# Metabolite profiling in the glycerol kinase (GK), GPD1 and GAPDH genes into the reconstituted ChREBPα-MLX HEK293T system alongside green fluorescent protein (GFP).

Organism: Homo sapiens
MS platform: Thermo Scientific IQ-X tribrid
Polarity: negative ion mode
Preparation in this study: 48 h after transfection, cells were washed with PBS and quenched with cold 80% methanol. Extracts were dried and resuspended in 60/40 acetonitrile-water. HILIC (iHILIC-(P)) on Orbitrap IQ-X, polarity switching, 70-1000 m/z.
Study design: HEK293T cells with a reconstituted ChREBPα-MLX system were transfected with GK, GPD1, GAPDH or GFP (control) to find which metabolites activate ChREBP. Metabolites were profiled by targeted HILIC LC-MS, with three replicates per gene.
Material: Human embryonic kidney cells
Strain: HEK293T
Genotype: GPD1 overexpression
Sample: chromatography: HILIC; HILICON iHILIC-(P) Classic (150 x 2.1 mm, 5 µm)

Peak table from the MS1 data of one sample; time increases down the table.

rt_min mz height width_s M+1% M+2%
5.61 293.115 5.1e4 10 - -
5.61 262.061 5.1e4 37 - -
5.61 306.076 5.0e4 50 - -
5.61 242.044 4.9e4 7 - -
5.61 201.088 4.9e4 23 - -
5.61 447.210 4.8e4 9 21 -
5.61 258.921 4.7e4 17 - -
5.61 336.898 4.6e4 15 27 -
5.61 135.895 4.6e4 21 - -
5.61 367.118 4.5e4 12 - -
5.61 75.009 4.1e4 9 - -
5.61 276.932 3.9e4 18 - -
5.61 234.931 3.7e4 14 - -
5.61 311.912 3.4e4 17 - -
5.61 204.064 3.0e4 12 - -
5.61 342.167 2.8e4 15 - -
5.61 71.014 2.7e4 10 - -
5.61 154.975 2.6e4 38 - -
5.61 199.072 2.6e4 10 - -
5.61 425.125 2.6e4 14 - -
5.61 99.926 2.5e4 10 - -
5.61 343.162 2.5e4 11 - -
5.61 196.065 2.4e4 33 - -
5.61 160.842 2.4e4 23 - -
5.61 176.056 2.3e4 12 - -
5.61 254.938 2.3e4 15 - -
5.61 154.947 2.3e4 35 - -
5.61 347.036 2.2e4 7 - -
5.61 178.018 2.1e4 29 - -
5.61 85.029 1.9e4 17 - -
5.61 183.041 1.9e4 7 - -
5.61 293.176 1.8e4 21 - -
5.61 78.986 1.8e4 10 - -
5.61 170.082 1.6e4 21 - -
5.61 238.108 1.6e4 20 - -
5.61 159.093 1.6e4 7 - -
5.61 73.029 1.6e4 10 - -
5.61 166.051 1.5e4 18 - -
5.61 257.925 1.4e4 15 - -
5.61 440.872 1.4e4 11 - -
